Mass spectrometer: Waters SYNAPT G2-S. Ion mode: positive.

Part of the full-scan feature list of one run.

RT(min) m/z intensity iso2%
12.57 733.564 3.6e2 -
12.58 395.206 6.0e2 -
12.58 703.543 5.8e2 -
12.60 780.592 1.0e3 -
12.60 827.653 4.8e2 -
12.60 792.666 4.6e2 -
12.60 761.602 4.5e2 -
12.60 842.713 4.3e2 -
12.60 745.535 4.3e2 -
12.60 301.075 4.0e2 -
12.60 839.655 3.9e2 -
12.60 557.407 3.6e2 -
12.62 893.696 4.6e2 -
12.63 817.666 1.3e3 -
12.63 813.598 7.3e2 -
12.63 1084.808 5.7e2 -
12.63 816.592 5.3e2 -
12.63 173.079 5.0e2 -
12.63 817.593 4.7e2 -
12.63 846.701 4.4e2 -
12.63 677.517 4.1e2 -
12.63 787.628 4.0e2 -
12.63 678.477 3.9e2 -
12.63 802.643 3.8e2 -
12.63 482.404 3.6e2 -
12.63 722.548 3.5e2 -
12.66 822.752 1.2e3 -
12.66 815.650 1.1e3 -
12.66 429.240 9.5e2 -
12.66 820.737 9.5e2 -
12.66 832.687 9.4e2 -
12.66 538.359 9.0e2 -
12.66 841.665 8.9e2 -
12.66 516.425 8.7e2 -
12.66 1040.779 8.7e2 -
12.66 848.768 8.7e2 -
12.66 834.754 8.6e2 -
12.66 782.599 7.4e2 -
12.66 824.773 7.1e2 -
12.66 827.709 6.1e2 -
12.66 891.667 6.0e2 -
12.66 899.783 5.7e2 -
12.66 489.284 5.4e2 -
12.66 783.722 5.0e2 -
12.66 871.710 4.9e2 -
12.66 792.705 4.9e2 -
12.66 442.300 4.7e2 -
12.66 831.696 4.6e2 -
12.66 776.575 4.6e2 -
12.66 780.708 4.6e2 -
12.66 841.725 4.3e2 -
12.66 593.418 4.3e2 -
12.66 816.581 4.2e2 -
12.66 707.489 3.8e2 -
12.66 914.679 3.8e2 -
12.66 879.740 3.7e2 -
12.66 760.592 3.6e2 -
12.66 801.648 3.6e2 -
12.66 524.474 3.5e2 -
12.68 357.211 8.1e2 -
12.68 577.447 5.0e2 -
12.68 785.570 4.5e2 -
12.68 837.772 4.4e2 -
12.68 870.657 4.3e2 -
12.68 598.629 3.8e2 -
12.68 759.561 3.8e2 -
12.68 771.552 3.8e2 -
12.68 920.722 3.5e2 -
12.68 726.540 3.5e2 -
12.70 829.665 9.4e2 -
12.70 811.588 6.6e2 -
12.70 733.537 5.8e2 -
12.70 826.630 5.1e2 -
12.70 857.685 4.1e2 -
12.71 686.556 9.0e2 -
12.71 845.692 7.0e2 -
12.71 493.349 7.0e2 -
12.71 577.334 6.0e2 -
12.71 870.735 5.5e2 -
12.71 485.305 5.4e2 -
12.71 870.699 5.2e2 -
12.71 787.599 4.4e2 -
12.71 795.615 4.1e2 -
12.71 748.552 3.7e2 -
12.71 733.576 3.7e2 -
12.73 787.585 5.0e2 -
12.73 871.728 4.6e2 -
12.75 686.550 7.2e2 -
12.75 776.535 6.2e2 -
12.75 327.253 5.8e2 -
12.75 768.705 5.5e2 -
12.75 814.641 4.6e2 -
12.75 694.544 4.3e2 -
12.75 863.635 3.9e2 -
12.75 849.764 3.9e2 -
12.75 575.502 3.8e2 -
12.75 133.064 3.8e2 -
12.77 952.739 6.2e2 -
12.77 921.737 6.1e2 -
12.77 970.739 5.9e2 -
12.77 811.579 5.8e2 -
12.77 790.649 4.7e2 -
12.77 834.743 4.5e2 -
12.77 683.512 3.9e2 -
12.77 734.542 3.9e2 -
12.77 776.615 3.8e2 -
12.78 996.755 1.8e3 -
12.78 230.248 1.2e3 -
12.78 733.527 6.8e2 -
12.78 814.603 5.8e2 -
12.78 842.667 4.4e2 -
12.78 280.097 4.0e2 -
12.78 509.456 3.8e2 -
12.78 897.737 3.5e2 -
12.80 445.264 7.4e2 -
12.80 792.694 4.4e2 -
12.80 788.581 3.5e2 -
12.82 355.284 7.4e3 -
12.82 1075.834 2.8e3 26
12.82 1091.810 2.8e3 20
12.82 926.713 1.1e3 17
12.82 898.783 6.7e2 -
12.82 520.415 5.5e2 -
12.82 971.744 3.8e2 -
12.83 383.315 4.2e3 -
12.83 997.758 8.3e2 -
12.83 504.439 5.5e2 -
12.83 776.623 3.6e2 -
12.83 600.468 3.5e2 -
12.85 817.657 8.6e2 -
12.85 645.467 6.5e2 -
12.85 677.481 6.1e2 -
12.85 258.279 5.4e2 -
12.85 954.742 4.9e2 -
12.87 952.728 2.5e3 -
12.87 719.528 4.6e2 -
12.87 677.474 4.4e2 -
12.87 809.737 4.0e2 -
12.87 870.656 3.8e2 -
12.87 842.680 3.5e2 -
12.89 815.661 8.0e2 -
12.89 726.533 6.4e2 -
12.89 684.577 3.7e2 -
12.89 583.407 3.5e2 -
12.89 828.652 3.5e2 -
12.90 829.671 8.8e2 -
12.90 874.787 5.2e2 -
12.90 694.633 5.0e2 -
12.90 898.769 4.6e2 -
12.90 820.652 4.3e2 -
12.90 895.722 3.9e2 -
12.93 668.618 6.3e3 13
12.93 537.355 2.6e3 -
12.93 882.687 1.6e3 -
12.93 843.678 1.4e3 -
12.93 457.271 1.2e3 -
12.93 869.698 1.1e3 -
12.93 808.737 9.9e2 -
12.93 551.502 9.4e2 -
12.93 818.673 8.1e2 -
12.93 855.682 7.6e2 -
12.93 919.709 7.5e2 -
12.93 537.487 6.5e2 -
12.93 832.676 6.5e2 -
12.93 761.562 6.4e2 -
12.93 910.714 6.4e2 -
12.93 870.747 5.7e2 -
12.93 775.619 5.5e2 -
12.93 567.393 5.3e2 -
12.93 799.675 5.1e2 -
12.93 824.772 5.1e2 -
12.93 891.675 4.5e2 -
12.93 867.691 4.4e2 -
12.93 485.303 4.0e2 -
12.93 754.691 3.7e2 -
12.93 512.380 3.6e2 -
12.93 594.369 3.6e2 -
12.93 488.393 3.6e2 -
12.93 577.519 3.6e2 -
12.95 953.731 1.3e3 -
12.95 883.686 1.1e3 -
12.95 803.648 1.0e3 -
12.95 645.461 6.4e2 -
12.95 770.560 6.3e2 -
12.95 489.286 5.9e2 -
12.95 103.956 5.2e2 -
12.95 703.490 4.8e2 -
12.95 733.510 4.4e2 -
12.95 761.575 4.3e2 -
12.95 706.505 4.1e2 -
12.95 832.243 4.0e2 -
12.95 884.753 3.9e2 -
12.95 745.593 3.9e2 -
12.95 301.076 3.9e2 -
12.95 787.679 3.7e2 -
12.95 383.317 3.7e2 -
12.98 908.702 3.4e3 -
12.98 822.759 8.0e2 -
12.98 506.320 5.3e2 -
13.00 818.605 1.4e3 -
